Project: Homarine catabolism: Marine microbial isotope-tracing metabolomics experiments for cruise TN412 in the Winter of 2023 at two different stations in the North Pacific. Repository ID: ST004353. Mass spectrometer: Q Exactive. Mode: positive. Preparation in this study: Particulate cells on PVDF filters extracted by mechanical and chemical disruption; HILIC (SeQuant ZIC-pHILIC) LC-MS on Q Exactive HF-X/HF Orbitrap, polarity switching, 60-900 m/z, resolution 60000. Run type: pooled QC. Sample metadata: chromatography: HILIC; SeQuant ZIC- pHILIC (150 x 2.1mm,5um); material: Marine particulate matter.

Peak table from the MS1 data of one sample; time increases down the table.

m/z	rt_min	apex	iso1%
97.065	0.04	2.9e5	-
135.117	0.04	2.9e5	-
109.102	0.04	2.8e5	-
139.112	0.04	2.7e5	-
107.086	0.04	2.5e5	-
129.091	0.04	2.3e5	-
136.022	0.04	2.2e5	-
143.107	0.04	2.1e5	-
121.101	0.04	2.1e5	-
123.044	0.04	1.9e5	-
151.112	0.04	1.8e5	-
127.075	0.04	1.8e5	-
125.096	0.04	1.7e5	-
145.122	0.04	1.7e5	-
137.132	0.04	1.7e5	-
97.102	0.04	1.6e5	-
153.055	0.04	1.4e5	-
121.029	0.04	1.3e5	-
169.122	0.04	1.3e5	-
111.117	0.04	1.2e5	-
137.060	0.04	1.2e5	-
170.027	0.04	1.2e5	-
149.096	0.04	8.6e4	-
155.107	0.04	7.8e4	-
157.159	0.04	6.8e4	-
163.075	0.04	4.8e4	-
159.065	0.04	4.4e4	-
113.060	0.06	2.7e5	-
149.023	0.06	2.0e5	-
135.080	0.06	1.9e5	-
111.081	0.06	1.8e5	-
127.112	0.06	1.8e5	-
123.117	0.06	1.8e5	-
119.086	0.06	1.6e5	-
153.127	0.06	1.6e5	-
142.996	0.06	1.3e5	-
157.122	0.06	1.0e5	-
184.043	0.06	8.3e4	-
153.091	0.06	7.8e4	-
135.044	0.06	6.1e4	-
159.011	0.06	4.5e4	-
109.065	0.07	1.1e5	-
167.107	0.07	7.4e4	-
149.060	0.07	6.3e4	-
233.112	0.09	2.3e5	-
228.069	0.09	1.6e5	-
159.027	0.09	9.8e4	-
171.138	0.09	6.8e4	-
101.108	0.12	2.0e5	-
97.077	0.14	2.8e5	-
719.303	0.14	1.9e5	-
664.350	0.14	1.7e5	-
452.172	0.14	1.6e5	-
812.805	0.15	2.3e5	-
677.814	0.15	2.2e5	-
686.832	0.15	2.1e5	-
678.777	0.17	2.9e5	-
583.811	0.17	2.4e5	-
779.833	0.17	2.4e5	-
509.850	0.17	1.8e5	-
404.887	0.17	1.7e5	-
637.796	0.17	1.7e5	-
553.814	0.18	2.9e5	-
382.879	0.18	2.3e5	-
781.304	0.18	2.1e5	68
89.108	0.18	1.7e5	-
128.575	0.18	1.6e5	-
159.121	0.18	1.3e5	-
487.843	0.20	2.9e5	-
465.887	0.20	2.5e5	-
718.834	0.20	2.4e5	-
407.114	0.20	2.2e5	-
185.165	0.20	1.9e5	-
634.850	0.20	1.8e5	-
365.103	0.20	1.6e5	-
298.922	0.20	1.2e5	-
709.784	0.21	2.7e5	-
697.322	0.21	2.4e5	-
815.748	0.21	2.2e5	-
464.857	0.21	2.0e5	-
129.031	0.21	1.8e5	-
762.766	0.21	1.6e5	-
108.081	0.21	1.5e5	-
728.823	0.23	2.8e5	-
625.801	0.23	2.7e5	-
593.832	0.23	2.7e5	-
792.294	0.23	2.1e5	-
448.851	0.23	2.1e5	-
802.820	0.23	1.8e5	-
170.950	0.23	1.8e5	-
572.851	0.23	1.5e5	-
865.286	0.24	2.1e5	-
666.322	0.24	1.9e5	-
136.022	0.24	1.1e5	-
80.050	0.26	2.1e5	-
363.088	0.26	2.0e5	-
209.973	0.26	1.9e5	-
362.092	0.26	1.8e5	-
554.815	0.26	1.5e5	-
382.130	0.27	1.1e5	-
227.337	0.27	1.0e5	-
615.814	0.31	1.7e5	-
612.867	0.31	1.7e5	-
699.796	0.31	1.6e5	-
369.135	0.31	1.3e5	-
382.905	0.31	1.2e5	-
761.798	0.31	1.1e5	-
94.066	0.32	2.7e5	-
169.950	0.32	2.7e5	-
823.295	0.32	1.7e5	-
591.358	0.32	1.6e5	-
560.358	0.32	1.0e5	-
114.105	0.32	6.7e4	-
86.097	0.34	1.2e5	-
423.156	0.34	9.6e4	-
748.831	0.34	9.4e4	-
750.304	0.38	1.3e5	-
294.952	0.38	9.2e4	-
320.904	0.40	2.3e5	-
426.869	0.40	8.7e4	-
486.820	0.41	1.3e5	-
835.757	0.41	9.7e4	-
771.784	0.43	1.9e5	-
316.188	0.43	1.1e5	-
91.030	0.43	6.9e4	-
848.721	0.45	1.4e5	-
428.275	0.45	1.3e5	-
531.831	0.45	9.6e4	-
130.159	0.45	8.6e4	-
185.165	0.46	1.0e5	-
824.766	0.48	1.9e5	-
855.766	0.48	1.6e5	-
367.094	0.49	2.6e5	-
611.869	0.49	2.0e5	-
88.113	0.49	9.7e4	-
136.022	0.49	9.4e4	-
89.080	0.49	8.8e4	-
865.286	0.51	1.1e5	-
101.108	0.51	8.0e4	-
227.327	0.52	7.6e4	-
108.081	0.54	8.6e4	-
110.097	0.54	7.1e4	-
790.322	0.55	9.8e4	-
369.135	0.55	6.5e4	-
359.887	0.57	6.3e4	-
159.121	0.60	1.1e5	-
91.030	0.60	9.8e4	-
354.099	0.62	1.1e5	-
298.922	0.65	1.1e5	-
762.765	0.66	6.9e4	-
67.042	0.66	6.2e4	-
73.085	0.68	2.6e5	-
296.928	0.68	1.1e5	-
332.869	0.68	8.8e4	-
740.784	0.68	8.1e4	-
398.841	0.68	7.9e4	-
73.065	0.68	7.2e4	-
75.100	0.69	2.2e5	-
186.957	0.71	8.2e4	-
605.793	0.71	8.1e4	-
166.975	0.71	7.0e4	-
106.972	0.72	1.2e5	-
112.087	0.74	2.2e5	-
113.071	0.74	6.2e4	-
129.031	0.75	1.1e5	-
362.023	0.75	1.0e5	-
359.888	0.75	9.8e4	-
426.868	0.75	8.0e4	-
65.020	0.77	7.6e4	-
110.072	0.77	7.3e4	-
102.975	0.77	7.0e4	-
354.099	0.79	1.3e5	-
129.333	0.79	1.1e5	-
656.833	0.79	8.9e4	-
112.420	0.79	6.2e4	-
382.905	0.80	7.8e4	-
517.866	0.82	8.4e4	-
435.855	0.83	6.6e4	-
770.314	0.85	7.7e4	82
186.957	0.85	6.9e4	-
128.876	0.85	6.4e4	-
129.031	0.86	8.7e4	-
771.785	0.86	8.3e4	-
85.077	0.89	2.5e5	-
119.090	0.89	7.0e4	-
687.802	0.89	6.7e4	-
226.905	0.89	6.1e4	-
101.108	0.89	5.2e4	-
253.924	0.91	1.3e5	-
801.312	0.91	8.2e4	-
259.148	0.91	6.9e4	-
677.815	0.92	8.9e4	-
823.796	0.92	5.9e4	-
144.927	0.92	5.6e4	-
117.111	0.94	8.8e4	-
448.851	0.94	7.7e4	-
843.303	0.96	5.9e4	-
603.820	0.96	5.5e4	-
101.071	0.97	2.2e5	-
140.082	0.97	1.0e5	-
